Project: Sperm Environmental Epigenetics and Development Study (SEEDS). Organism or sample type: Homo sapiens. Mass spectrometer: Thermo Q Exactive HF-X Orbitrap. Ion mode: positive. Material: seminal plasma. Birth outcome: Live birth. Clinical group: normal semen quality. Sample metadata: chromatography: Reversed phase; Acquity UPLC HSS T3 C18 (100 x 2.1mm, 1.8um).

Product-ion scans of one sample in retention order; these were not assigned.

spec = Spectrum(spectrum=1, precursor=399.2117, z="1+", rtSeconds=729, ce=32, m_z=np.array([62.982,81.070,83.086,84.081,116.992,173.056,215.144,281.113,281.187,299.124,299.202,341.208,349.252,358.256,359.219,363.188,381.201,399.212]), rel=np.array([1,1,1,2,1,2,1,1,1,5,2,2,1,1,5,5,59,100]))

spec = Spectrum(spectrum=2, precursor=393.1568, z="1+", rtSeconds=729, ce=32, m_z=np.array([167.038,170.995,174.991,189.006,223.063,225.082,241.074,243.094,249.080,267.088,303.164,305.184,321.134,323.185,331.166,357.173,375.185,379.206]), rel=np.array([4,5,4,5,10,6,11,6,5,8,7,21,11,5,5,28,100,13]))

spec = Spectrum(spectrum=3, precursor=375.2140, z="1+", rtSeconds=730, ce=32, m_z=np.array([357.203,375.214]), rel=np.array([4,100]))

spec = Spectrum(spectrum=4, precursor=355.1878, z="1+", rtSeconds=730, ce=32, m_z=np.array([303.164,321.178,355.188]), rel=np.array([1,1,100]))

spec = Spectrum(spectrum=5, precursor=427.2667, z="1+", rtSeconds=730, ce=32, m_z=np.array([81.070,113.940,185.010,373.167,377.170,391.170,395.168,398.106,409.227,413.172,427.268]), rel=np.array([1,1,1,1,2,1,6,1,3,2,100]))

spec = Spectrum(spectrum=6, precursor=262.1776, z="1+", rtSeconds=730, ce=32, m_z=np.array([55.935,59.935,71.086,72.090,84.960,93.070,99.080,119.086,120.089,146.105,147.081,148.084,174.902,205.935,206.165,208.882,248.899,262.180]), rel=np.array([1,1,1,1,2,1,1,2,1,1,1,1,1,1,1,1,1,100]))

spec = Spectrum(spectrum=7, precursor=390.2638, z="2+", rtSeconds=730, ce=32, m_z=np.array([165.023,183.032,185.012,239.059,265.068,283.087,299.199,303.161,321.171,344.257,355.158,358.202,363.236,372.135,373.168,376.202,409.190,463.315]), rel=np.array([15,14,26,15,38,14,33,22,17,13,14,74,15,29,100,26,47,49]))

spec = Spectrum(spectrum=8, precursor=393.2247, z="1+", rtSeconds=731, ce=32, m_z=np.array([132.996,142.978,144.997,183.012,185.998,187.007,191.003,193.032,203.003,205.018,211.004,267.069,305.173,357.177,361.176,375.182,379.187,393.220]), rel=np.array([8,6,3,3,7,22,3,3,3,10,7,22,3,4,18,17,25,100]))

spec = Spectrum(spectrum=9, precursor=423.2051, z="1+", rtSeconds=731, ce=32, m_z=np.array([165.022,181.018,183.032,193.018,211.027,221.048,239.059,247.111,265.068,283.081,303.164,321.177,329.184,347.190,355.158,373.168,391.179,409.190]), rel=np.array([10,3,5,4,3,8,4,5,10,5,15,7,4,3,10,46,100,36]))

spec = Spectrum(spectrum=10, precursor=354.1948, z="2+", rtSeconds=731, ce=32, m_z=np.array([81.070,95.086,119.086,133.101,245.190,263.201,273.184,299.200,303.163,304.166,317.209,321.174,329.186,347.191,354.191,373.169,374.172,391.179]), rel=np.array([14,10,10,10,11,21,11,12,100,13,10,53,16,21,17,86,11,66]))

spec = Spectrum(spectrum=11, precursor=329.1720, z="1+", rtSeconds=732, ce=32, m_z=np.array([311.161,329.172]), rel=np.array([1,100]))

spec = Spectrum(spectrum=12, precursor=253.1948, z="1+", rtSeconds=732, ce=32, m_z=np.array([117.071,129.070,131.086,141.070,143.085,145.101,155.086,157.101,169.101,171.117,182.108,183.082,183.117,185.133,197.132,211.149,225.165,253.197]), rel=np.array([1,3,2,6,3,1,11,2,19,3,2,1,21,2,15,8,3,100]))

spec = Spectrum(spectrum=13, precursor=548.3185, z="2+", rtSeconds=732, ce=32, m_z=np.array([245.191,263.200,281.191,299.200,303.163,317.212,321.172,354.195,354.698,355.160,373.169,374.170,391.179,392.181,409.189,707.384,725.394,743.406]), rel=np.array([11,16,11,26,50,18,28,100,31,11,72,11,79,11,15,22,30,19]))

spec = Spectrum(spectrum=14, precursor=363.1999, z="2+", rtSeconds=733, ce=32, m_z=np.array([119.086,147.118,245.190,263.200,273.187,299.202,303.163,304.169,317.210,321.174,347.190,354.195,355.160,363.201,373.169,374.176,391.180,392.186]), rel=np.array([14,11,17,33,13,18,100,14,13,69,23,35,11,20,92,13,89,14]))

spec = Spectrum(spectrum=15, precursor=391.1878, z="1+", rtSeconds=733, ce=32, m_z=np.array([56.965,165.022,181.017,183.034,185.012,193.018,211.027,221.047,239.057,247.111,265.068,283.078,303.164,321.175,329.202,355.158,373.168,377.191]), rel=np.array([7,22,9,14,17,13,8,17,11,12,30,8,35,16,8,20,100,13]))

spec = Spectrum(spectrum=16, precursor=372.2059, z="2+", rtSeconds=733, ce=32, m_z=np.array([81.070,161.133,245.191,263.200,273.183,299.199,301.215,303.162,317.211,321.173,347.190,354.195,354.698,355.161,358.195,391.180,392.183,409.190]), rel=np.array([9,9,13,25,9,18,9,60,10,46,15,44,13,11,12,100,14,13]))

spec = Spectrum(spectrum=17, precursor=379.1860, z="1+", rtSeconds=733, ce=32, m_z=np.array([67.055,81.070,135.004,161.020,171.041,199.034,201.050,213.050,227.066,269.113,271.132,291.099,295.132,339.192,347.146,359.174,361.172,377.190]), rel=np.array([3,3,5,4,3,4,3,3,3,11,5,3,5,4,3,6,100,35]))

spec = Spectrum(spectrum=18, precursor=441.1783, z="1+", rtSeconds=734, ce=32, m_z=np.array([131.001,140.987,157.017,174.991,182.998,185.011,201.008,203.022,209.009,233.086,235.030,237.042,265.075,319.119,321.137,373.139,391.142,409.154]), rel=np.array([15,5,6,5,6,48,5,23,12,5,6,5,37,13,16,8,100,24]))

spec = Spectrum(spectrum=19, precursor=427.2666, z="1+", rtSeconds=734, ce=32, m_z=np.array([377.167,395.174,413.181,427.267]), rel=np.array([1,1,1,100]))

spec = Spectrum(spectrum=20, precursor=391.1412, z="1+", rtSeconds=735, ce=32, m_z=np.array([56.965,149.023,165.021,183.034,185.011,193.017,211.027,221.049,239.059,247.102,265.067,283.080,303.162,321.175,347.191,355.156,373.168,377.191]), rel=np.array([8,21,20,18,17,8,9,15,13,11,33,7,34,19,8,18,100,17]))

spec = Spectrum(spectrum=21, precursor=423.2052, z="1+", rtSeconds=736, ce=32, m_z=np.array([165.023,183.033,211.027,221.048,239.058,247.101,265.065,283.085,303.164,321.175,347.185,355.157,373.168,387.218,391.180,405.218,409.189,423.207]), rel=np.array([6,7,4,5,4,5,6,4,16,11,5,9,44,11,100,3,35,7]))

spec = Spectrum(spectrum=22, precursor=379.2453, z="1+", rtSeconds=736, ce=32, m_z=np.array([50.975,269.113,329.142,335.221,347.149,361.170,361.240,365.164,377.189,379.249]), rel=np.array([1,1,1,1,4,4,6,3,2,100]))

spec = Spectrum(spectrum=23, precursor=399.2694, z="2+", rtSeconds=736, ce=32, m_z=np.array([81.070,84.080,95.086,299.205,337.175,340.247,340.747,349.250,349.752,355.185,358.255,358.759,372.250,379.189,381.197,381.281,381.760,390.268]), rel=np.array([28,57,22,25,21,47,25,100,34,26,80,23,64,23,59,24,25,32]))

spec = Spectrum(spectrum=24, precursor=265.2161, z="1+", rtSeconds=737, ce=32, m_z=np.array([67.054,81.070,84.960,93.070,95.086,107.086,109.101,121.101,131.086,135.117,149.096,163.113,167.107,181.122,205.195,220.996,247.206,265.219]), rel=np.array([67,87,31,50,73,77,35,100,44,63,84,46,38,30,43,39,39,68]))

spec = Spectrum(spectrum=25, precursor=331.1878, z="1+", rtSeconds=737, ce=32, m_z=np.array([313.178,331.188]), rel=np.array([2,100]))

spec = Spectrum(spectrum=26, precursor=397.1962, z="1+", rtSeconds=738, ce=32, m_z=np.array([169.016,187.026,197.010,221.048,235.064,249.081,263.059,277.075,279.092,297.103,319.121,337.132,347.156,361.173,365.158,379.186,383.135,397.197]), rel=np.array([8,11,10,15,10,7,9,9,10,22,10,15,18,10,29,81,100,68]))

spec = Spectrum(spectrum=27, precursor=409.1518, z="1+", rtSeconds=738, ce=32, m_z=np.array([110.977,128.838,185.011,203.023,295.103,347.177,349.184,363.131,377.193,381.135,391.153,395.202]), rel=np.array([20,16,19,19,23,49,32,18,22,50,100,15]))

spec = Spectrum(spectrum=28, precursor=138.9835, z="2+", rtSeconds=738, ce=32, m_z=np.array([52.815,55.494,87.886,118.935,186.242]), rel=np.array([79,77,85,81,100]))

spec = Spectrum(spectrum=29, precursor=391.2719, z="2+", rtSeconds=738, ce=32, m_z=np.array([97.808,149.023,202.133,329.209,329.352,330.211,347.219,373.171]), rel=np.array([1,3,4,100,1,3,4,3]))

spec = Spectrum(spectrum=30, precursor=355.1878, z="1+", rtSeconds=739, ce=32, m_z=np.array([337.177,355.188]), rel=np.array([2,100]))

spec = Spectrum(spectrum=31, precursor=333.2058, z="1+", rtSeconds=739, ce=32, m_z=np.array([105.070,119.085,131.086,143.086,145.102,157.101,161.096,171.117,199.112,227.184,245.191,255.177,269.191,273.186,287.201,291.193,297.184,315.195]), rel=np.array([15,16,22,19,19,22,19,19,17,16,38,22,30,91,46,17,46,100]))

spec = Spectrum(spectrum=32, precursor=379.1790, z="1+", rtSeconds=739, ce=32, m_z=np.array([56.965,71.085,99.081,157.101,171.068,199.112,201.091,233.047,251.061,275.133,297.184,315.194,329.142,343.190,347.153,361.162,365.164,379.176]), rel=np.array([4,2,2,4,4,2,4,2,3,2,4,3,24,9,92,4,100,7]))

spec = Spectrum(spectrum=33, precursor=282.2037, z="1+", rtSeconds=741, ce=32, m_z=np.array([84.960,184.122,250.178,253.886,264.186,282.203]), rel=np.array([1,1,100,2,3,78]))

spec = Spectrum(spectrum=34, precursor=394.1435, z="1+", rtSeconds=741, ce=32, m_z=np.array([55.935,72.937,81.070,90.947,191.998,194.002,196.991,268.038,290.108,294.096,331.224,332.146,332.227,348.155,350.238,362.146,368.145,380.133]), rel=np.array([7,2,1,1,3,2,2,6,2,4,33,2,100,2,4,6,2,16]))

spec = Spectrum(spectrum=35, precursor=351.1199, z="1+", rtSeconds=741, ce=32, m_z=np.array([139.016,196.972,198.972,202.873,215.023,218.869,220.884,272.982,273.184,274.979,297.184,304.940,305.194,315.195,322.949,323.199,333.191,351.116]), rel=np.array([40,12,5,8,7,7,6,51,6,100,6,6,12,11,9,8,22,52]))

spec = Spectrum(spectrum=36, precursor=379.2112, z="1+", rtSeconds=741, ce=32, m_z=np.array([56.965,71.085,99.080,157.101,189.086,199.115,201.090,227.107,251.057,297.184,299.202,315.195,329.142,343.190,347.150,361.171,365.163,377.177]), rel=np.array([4,4,3,7,3,3,7,3,4,7,3,6,24,15,94,8,100,2]))

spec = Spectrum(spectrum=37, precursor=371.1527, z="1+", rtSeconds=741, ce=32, m_z=np.array([56.965,165.021,179.036,183.030,197.051,202.873,243.050,247.064,265.075,283.190,304.936,322.947,325.204,335.187,349.908,353.136,357.184,371.150]), rel=np.array([3,4,2,4,3,2,2,13,20,2,2,3,3,2,2,25,7,100]))

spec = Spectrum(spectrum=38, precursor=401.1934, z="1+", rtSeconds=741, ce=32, m_z=np.array([55.055,84.080,301.213,323.200,341.751,342.260,350.751,351.269,360.263,369.111,369.201,382.766,383.214,387.126,401.199]), rel=np.array([2,6,7,4,3,3,3,3,3,7,5,3,7,4,100]))

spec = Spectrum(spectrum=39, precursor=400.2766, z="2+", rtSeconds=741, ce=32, m_z=np.array([74.096,84.081,301.216,341.252,350.260,350.759,359.261,364.255,368.118,368.270,373.258,381.764,382.192,386.134,390.769,391.272,418.202,463.314]), rel=np.array([57,49,59,58,56,39,39,23,35,24,44,23,100,21,31,27,70,31]))

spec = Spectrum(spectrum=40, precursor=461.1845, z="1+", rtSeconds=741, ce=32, m_z=np.array([131.001,165.021,183.030,185.011,185.047,203.020,234.150,303.161,321.176,355.156,363.165,373.167,381.171,389.158,399.185,417.194,431.208,443.171]), rel=np.array([7,6,6,19,7,9,7,10,6,22,5,37,6,9,74,100,7,9]))

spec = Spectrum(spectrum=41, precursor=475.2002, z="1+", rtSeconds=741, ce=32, m_z=np.array([56.965,136.990,167.038,185.048,301.145,303.165,319.158,321.175,355.155,373.168,381.177,399.184,417.066,417.195,425.166,431.211,443.171,461.185]), rel=np.array([4,5,3,4,3,15,3,9,20,33,9,85,3,100,5,6,22,19]))

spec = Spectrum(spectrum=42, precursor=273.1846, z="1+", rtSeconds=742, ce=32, m_z=np.array([91.054,93.070,105.070,119.086,129.070,131.085,143.086,145.101,147.117,157.102,161.133,171.117,185.133,202.873,203.144,218.867,220.884,227.180]), rel=np.array([31,22,37,35,33,28,38,25,24,63,27,67,34,22,24,34,41,100]))

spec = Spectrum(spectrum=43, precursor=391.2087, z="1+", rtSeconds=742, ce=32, m_z=np.array([84.082,149.024,167.036,185.015,187.007,203.021,205.019,223.044,265.085,319.130,329.209,347.202,350.262,359.204,363.147,373.162,377.205,391.206]), rel=np.array([7,49,8,9,9,5,7,5,12,8,43,8,8,16,7,42,14,100]))

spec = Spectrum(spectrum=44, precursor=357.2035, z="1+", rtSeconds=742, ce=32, m_z=np.array([357.203]), rel=np.array([100]))

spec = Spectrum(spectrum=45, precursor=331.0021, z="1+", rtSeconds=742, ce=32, m_z=np.array([98.984,100.988,174.992,176.989,252.995,254.995,313.176]), rel=np.array([100,2,9,18,3,2,2]))

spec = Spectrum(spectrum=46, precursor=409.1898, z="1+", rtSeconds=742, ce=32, m_z=np.array([72.937,277.054,279.070,315.180,329.181,331.136,333.191,335.125,341.199,347.192,355.136,359.206,365.206,373.146,377.221,391.157,395.235,405.175]), rel=np.array([3,2,5,3,4,3,11,8,7,100,3,26,17,39,32,62,18,3]))

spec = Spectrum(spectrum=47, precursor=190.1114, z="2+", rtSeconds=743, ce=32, m_z=np.array([84.960,91.055,92.058,120.090,121.065,125.962,133.065,134.068,134.105,142.963,143.940,143.972,147.082,148.084,158.012,161.982,172.120,176.024]), rel=np.array([100,15,13,19,13,33,16,45,13,16,22,67,17,38,51,35,24,36]))

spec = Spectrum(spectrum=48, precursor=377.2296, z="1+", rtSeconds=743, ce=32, m_z=np.array([359.219,377.230]), rel=np.array([5,100]))

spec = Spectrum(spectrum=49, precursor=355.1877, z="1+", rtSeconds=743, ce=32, m_z=np.array([337.177,355.188]), rel=np.array([1,100]))

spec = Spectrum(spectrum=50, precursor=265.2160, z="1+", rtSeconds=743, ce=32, m_z=np.array([67.054,79.054,81.070,93.070,95.086,107.086,109.101,121.101,123.117,131.086,135.117,137.132,149.096,163.112,181.123,209.135,229.195,247.205]), rel=np.array([71,15,100,30,84,34,38,44,30,20,30,27,30,20,15,15,15,16]))

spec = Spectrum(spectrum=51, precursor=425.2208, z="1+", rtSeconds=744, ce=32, m_z=np.array([167.038,223.063,225.081,241.074,247.104,249.083,267.092,285.100,303.165,305.184,313.146,331.157,339.165,349.168,357.174,375.185,393.195,411.206]), rel=np.array([2,5,2,4,1,4,7,3,2,9,2,17,3,5,13,42,100,41]))

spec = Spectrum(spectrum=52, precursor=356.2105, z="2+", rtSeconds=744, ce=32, m_z=np.array([67.054,81.070,93.070,95.086,109.101,121.101,147.117,265.216,275.200,277.074,301.216,305.178,319.228,331.154,375.184,376.188,393.195,394.199]), rel=np.array([13,18,8,12,7,5,7,13,5,6,13,32,13,8,100,15,82,16]))

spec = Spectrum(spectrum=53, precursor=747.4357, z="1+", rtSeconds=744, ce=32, m_z=np.array([223.063,225.079,241.075,249.079,267.091,285.102,305.184,313.146,331.157,339.163,349.169,357.174,375.184,393.195,411.205,711.412,729.425,747.435]), rel=np.array([4,2,3,3,6,2,6,4,31,5,6,15,41,100,42,2,6,16]))

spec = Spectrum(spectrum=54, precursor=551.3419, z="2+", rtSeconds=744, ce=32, m_z=np.array([81.070,95.086,265.215,301.216,305.179,319.226,356.211,356.713,357.168,375.184,376.190,393.195,394.197,411.206,711.423,729.424,730.424,747.432]), rel=np.array([9,9,18,38,14,22,86,25,14,84,11,100,15,16,18,24,8,14]))

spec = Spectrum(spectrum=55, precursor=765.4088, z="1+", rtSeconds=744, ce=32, m_z=np.array([167.001,170.995,185.011,223.064,321.136,347.136,348.133,349.131,373.148,374.150,375.146,391.157,392.160,393.157,410.175,411.168,429.178,729.391]), rel=np.array([7,6,18,13,14,6,4,34,5,5,19,9,12,100,4,48,7,6]))

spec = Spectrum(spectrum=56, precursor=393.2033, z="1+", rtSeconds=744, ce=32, m_z=np.array([153.023,167.039,185.011,223.063,225.082,241.075,243.090,249.081,267.092,285.102,303.165,305.184,321.134,331.162,331.229,357.173,375.184,379.207]), rel=np.array([5,4,4,15,7,11,5,10,19,7,7,26,7,10,4,25,100,10]))

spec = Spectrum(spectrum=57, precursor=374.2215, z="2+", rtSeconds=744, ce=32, m_z=np.array([67.054,81.070,95.086,109.102,265.217,275.201,289.214,291.227,301.217,305.181,319.228,356.213,356.713,357.174,376.186,393.194,394.196,411.205]), rel=np.array([9,14,10,5,14,7,5,5,15,17,16,27,6,16,9,100,11,18]))

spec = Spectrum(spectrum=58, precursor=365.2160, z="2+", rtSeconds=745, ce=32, m_z=np.array([67.054,81.070,93.071,95.086,109.102,265.216,275.199,301.216,305.178,305.249,319.226,333.244,356.211,357.174,375.184,376.190,393.195,394.199]), rel=np.array([14,18,9,16,11,21,8,30,25,11,15,32,21,11,88,13,100,14]))

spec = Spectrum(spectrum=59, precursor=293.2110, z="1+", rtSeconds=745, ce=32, m_z=np.array([67.054,81.070,93.070,95.086,105.070,119.086,121.101,131.086,145.101,149.097,159.117,163.110,177.126,229.196,247.206,257.189,275.200,293.215]), rel=np.array([22,27,22,21,16,17,26,20,21,16,25,18,18,16,74,19,73,100]))

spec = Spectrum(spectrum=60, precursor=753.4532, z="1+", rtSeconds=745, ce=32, m_z=np.array([337.172,341.209,359.221,363.192,377.166,379.205,381.202,399.212,417.173]), rel=np.array([1,2,2,6,1,2,33,100,1]))

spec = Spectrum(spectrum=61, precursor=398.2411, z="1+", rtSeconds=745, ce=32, m_z=np.array([397.994,398.242,398.432,398.488]), rel=np.array([1,100,1,1]))

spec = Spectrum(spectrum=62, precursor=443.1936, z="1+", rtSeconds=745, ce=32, m_z=np.array([165.021,167.001,167.037,170.995,174.991,179.037,185.011,189.007,203.022,223.064,249.042,321.137,349.131,375.149,393.157,397.184,411.169,443.194]), rel=np.array([4,5,4,6,5,4,12,9,5,9,4,18,20,18,100,4,31,15]))

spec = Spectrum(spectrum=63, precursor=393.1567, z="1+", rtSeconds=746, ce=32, m_z=np.array([153.023,170.996,181.017,223.064,225.082,241.076,249.081,267.091,285.101,303.164,305.184,321.129,323.184,331.154,357.174,375.185,376.261,379.206]), rel=np.array([4,4,4,13,5,11,10,19,8,6,23,5,4,9,23,100,8,10]))

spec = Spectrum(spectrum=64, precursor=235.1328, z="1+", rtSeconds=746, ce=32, m_z=np.array([81.070,93.070,105.070,107.086,109.065,119.086,121.065,121.101,133.065,133.101,147.081,165.127,171.117,175.148,189.128,199.112,217.121,235.130]), rel=np.array([35,49,36,51,29,42,71,55,54,36,37,56,45,28,97,30,53,100]))

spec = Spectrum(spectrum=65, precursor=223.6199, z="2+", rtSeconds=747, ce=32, m_z=np.array([57.070,84.959,187.590,196.597,200.094,207.032,207.607,208.108,209.014,216.612,217.114,223.620,226.044,227.023,330.151,348.159,362.140]), rel=np.array([3,1,2,2,2,5,91,19,2,100,20,12,8,4,1,4,2]))

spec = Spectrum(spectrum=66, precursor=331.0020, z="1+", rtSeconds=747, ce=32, m_z=np.array([98.984,100.989,116.994,160.047,174.992,176.990,229.084,252.998,254.997,299.202,312.163,313.176]), rel=np.array([100,2,1,1,8,19,2,3,2,1,6,3]))

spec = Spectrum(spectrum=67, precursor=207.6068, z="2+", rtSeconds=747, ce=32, m_z=np.array([72.937,84.960,90.948,93.070,99.080,128.957,146.967,146.996,147.117,160.947,175.986,178.958,179.957,189.128,192.971,193.974,207.608,216.612]), rel=np.array([32,72,35,30,47,38,80,61,34,42,31,96,31,33,100,35,47,82]))

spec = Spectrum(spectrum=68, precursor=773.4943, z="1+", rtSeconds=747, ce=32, m_z=np.array([398.241]), rel=np.array([100]))

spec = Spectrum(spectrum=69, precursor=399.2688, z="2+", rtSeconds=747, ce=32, m_z=np.array([99.802,99.819,381.201]), rel=np.array([32,19,100]))

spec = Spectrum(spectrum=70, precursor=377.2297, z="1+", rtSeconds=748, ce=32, m_z=np.array([57.070,210.130,293.199,294.188,303.187,359.218]), rel=np.array([64,39,48,46,100,50]))

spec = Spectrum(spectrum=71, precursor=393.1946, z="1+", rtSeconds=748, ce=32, m_z=np.array([241.076,267.089,285.102,292.201,293.186,302.189,305.182,320.143,321.145,331.143,335.207,349.145,350.153,357.168,375.180,376.259,379.219,393.199]), rel=np.array([3,5,4,3,3,7,7,3,19,4,4,13,5,7,29,100,7,70]))

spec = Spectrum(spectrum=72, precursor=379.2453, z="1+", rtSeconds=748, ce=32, m_z=np.array([361.235,379.246]), rel=np.array([8,100]))

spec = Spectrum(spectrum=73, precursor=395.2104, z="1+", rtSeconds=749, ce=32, m_z=np.array([56.964,167.036,170.994,174.989,185.010,189.006,315.164,323.153,329.181,333.174,341.179,347.187,351.186,359.189,365.202,369.193,377.198,395.213]), rel=np.array([1,1,2,2,2,5,8,3,3,100,9,2,31,17,3,2,17,65]))

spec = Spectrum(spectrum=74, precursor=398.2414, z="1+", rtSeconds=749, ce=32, m_z=np.array([398.242]), rel=np.array([100]))
